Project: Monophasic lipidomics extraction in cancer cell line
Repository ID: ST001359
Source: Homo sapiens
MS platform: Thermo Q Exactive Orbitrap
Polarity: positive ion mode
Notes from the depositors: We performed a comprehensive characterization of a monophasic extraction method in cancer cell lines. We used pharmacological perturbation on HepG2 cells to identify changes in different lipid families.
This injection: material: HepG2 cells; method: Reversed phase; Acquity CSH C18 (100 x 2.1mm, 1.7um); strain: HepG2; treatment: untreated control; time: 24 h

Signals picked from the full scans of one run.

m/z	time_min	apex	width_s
896.7483	12.97	3.8e5	4
846.7559	12.97	3.8e5	5
281.1651	12.97	3.7e5	5
897.7519	12.97	3.6e5	4
858.7581	12.97	3.4e5	5
950.8736	12.97	3.3e5	7
872.7719	12.97	3.2e5	4
681.5823	12.97	3.2e5	4
948.8590	12.97	3.1e5	6
916.7400	12.97	3.1e5	6
802.6930	12.97	3.0e5	8
990.9053	12.97	3.0e5	6
820.7393	12.97	2.5e5	5
890.7808	12.98	7.9e5	5
960.8596	12.98	5.5e5	5
601.5199	12.99	9.5e5	6
840.7087	13.01	5.7e6	3
886.7865	13.01	3.3e6	4
478.3896	13.01	1.9e6	5
910.7866	13.01	1.6e6	3
573.4887	13.01	1.6e6	5
680.6923	13.01	1.3e6	4
900.8025	13.01	7.8e5	4
726.6618	13.01	6.9e5	5
492.4052	13.01	6.7e5	4
750.7344	13.01	6.4e5	4
918.8113	13.01	6.0e5	7
837.8388	13.01	5.8e5	4
732.7240	13.01	5.7e5	4
924.8034	13.01	4.6e5	3
988.8893	13.01	4.2e5	5
916.7966	13.01	3.9e5	6
828.7084	13.01	3.8e5	5
854.7228	13.01	3.2e5	5
796.7384	13.01	2.8e5	5
851.8545	13.01	2.6e5	4
845.6637	13.01	2.6e5	4
752.6774	13.02	3.2e6	7
936.8029	13.02	3.1e6	4
822.7553	13.02	1.2e6	7
724.7189	13.02	8.0e5	5
950.8177	13.02	7.3e5	5
934.8816	13.02	4.4e5	4
872.6834	13.02	3.5e5	6
908.7697	13.02	2.7e5	5
863.8554	13.05	1.5e6	5
776.7506	13.05	1.3e6	5
871.6797	13.05	5.0e5	6
877.8707	13.06	7.1e5	5
892.7404	13.07	4.8e6	8
778.6936	13.07	2.9e6	12
962.8184	13.07	8.0e5	7
976.8342	13.07	2.5e5	7
897.6954	13.08	3.6e5	11
968.7718	13.09	2.8e5	6
969.8368	13.10	1.1e6	4
995.8523	13.12	2.9e5	7
599.5049	13.12	2.5e5	9
930.8132	13.12	2.8e5	6
860.7349	13.13	2.5e5	6
878.2570	13.16	1.2e6	3
898.6989	13.16	2.8e5	10
842.7239	13.18	4.0e6	16
366.2645	13.18	3.0e6	3
804.7094	13.18	2.5e6	8
918.7561	13.18	1.8e6	6
478.3901	13.18	1.7e6	4
301.1414	13.18	1.3e6	3
382.8663	13.18	1.0e6	9
380.2801	13.18	1.0e6	3
821.6647	13.18	9.9e5	4
262.9072	13.18	8.5e5	9
912.8031	13.18	7.9e5	8
847.6801	13.18	7.5e5	9
492.4058	13.18	6.9e5	5
920.8285	13.18	6.3e5	5
809.6648	13.18	4.3e5	4
413.2668	13.18	3.9e5	9
858.7571	13.18	3.3e5	4
783.6491	13.18	3.3e5	10
866.7817	13.18	3.1e5	5
474.8263	13.18	3.1e5	9
926.8226	13.18	3.0e5	9
923.7110	13.18	2.9e5	5
988.8343	13.18	2.5e5	4
894.8129	13.19	1.0e6	4
899.7682	13.19	4.5e5	4
600.8030	13.19	4.0e5	9
964.8905	13.19	3.9e5	4
452.8446	13.19	3.3e5	10
502.8256	13.19	3.1e5	9
480.8439	13.19	2.7e5	9
925.7825	13.19	2.6e5	4
360.8843	13.19	2.6e5	9
949.8027	13.24	1.7e6	5
954.7583	13.24	3.0e5	5
950.8016	13.25	2.3e6	5
863.6928	13.25	1.5e6	5
885.6735	13.25	1.3e6	4
907.7286	13.25	6.9e5	5
